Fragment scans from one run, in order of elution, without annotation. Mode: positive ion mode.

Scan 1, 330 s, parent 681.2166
tall, over 50%	177.088 207.099
medium, 10 to 50%	163.073 283.151 317.009 634.339
short, up to 10%	178.093 239.125 241.006 253.141 274.999 286.998 347.020 465.132 541.112 609.262 635.342 636.324

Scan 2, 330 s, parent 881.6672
tall, over 50%	288.290
medium, 10 to 50%	289.293 594.386
short, up to 10%	88.076 106.086 114.055 157.097 194.117 199.144 439.295 453.307 467.286 481.302 595.390

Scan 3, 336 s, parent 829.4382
tall, over 50%	632.332
medium, 10 to 50%	419.232 437.244 447.228 476.255 551.313 633.336 829.438
short, up to 10%	298.144 326.140 394.202 412.214 438.247 477.256 494.261 504.249 533.303 590.324

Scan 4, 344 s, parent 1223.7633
tall, over 50%	616.366 630.381
medium, 10 to 50%	617.369
short, up to 10%	360.225 588.372 602.389 631.385

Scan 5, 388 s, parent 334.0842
tall, over 50%	270.042 288.053 293.058
medium, 10 to 50%	257.080 311.069 334.085
short, up to 10%	69.070 89.060 95.086 158.974 161.096 176.984 252.031 271.044 287.056 289.055 294.062 312.072

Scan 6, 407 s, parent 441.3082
tall, over 50%	167.079 441.308
medium, 10 to 50%	119.086 201.164
short, up to 10%	69.070 81.070 95.085 105.070 107.086 135.080 145.101 159.117 168.083 173.096 178.086 196.097 382.238 400.248

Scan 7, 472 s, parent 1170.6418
tall, over 50%	1170.640
medium, 10 to 50%	288.166 399.234 1142.645
short, up to 10%	273.082 286.150 387.234 427.229 441.244 449.273 471.255 523.286 664.365 716.358 747.402 911.517 1126.649 1143.648

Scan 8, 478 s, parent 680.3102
tall, over 50%	465.132 609.261
medium, 10 to 50%	184.073 364.071 412.157 421.142 438.144 440.190 442.202 466.135 483.205 610.264 637.293 680.310
short, up to 10%	270.042 336.077 447.117 448.128

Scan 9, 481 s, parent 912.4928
tall, over 50%	135.080 412.157 474.259 484.214 502.225 841.442 912.491
medium, 10 to 50%	410.141 430.168 440.188 460.244 485.220 501.218 525.241 697.312 769.386 842.446 869.474

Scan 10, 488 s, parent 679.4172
tall, over 50%	679.417
medium, 10 to 50%	184.073 465.132 609.261
short, up to 10%	86.096 125.000 185.077 219.174 336.075 364.072 412.157 421.143 438.144 440.189 442.203 447.119 483.205 637.292

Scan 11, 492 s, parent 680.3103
tall, over 50%	465.132 609.261
medium, 10 to 50%	184.073 336.077 364.072 412.157 421.141 438.144 440.189 448.128 466.134 483.206 610.264 637.292 680.312
short, up to 10%	442.204 447.118 453.183

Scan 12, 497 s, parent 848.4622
tall, over 50%	419.175 633.347 651.357
medium, 10 to 50%	420.179 433.191 579.300 607.332 634.350 652.362
short, up to 10%	59.049 184.073 362.103 363.111 421.192 447.207 580.305 608.337 669.368

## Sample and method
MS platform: Q Exactive
Study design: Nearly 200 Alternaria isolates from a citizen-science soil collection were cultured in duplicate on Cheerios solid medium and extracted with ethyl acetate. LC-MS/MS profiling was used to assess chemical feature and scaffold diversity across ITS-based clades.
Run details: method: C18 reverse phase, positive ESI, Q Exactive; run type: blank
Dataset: Chemical and Genetic Fungal Diversity
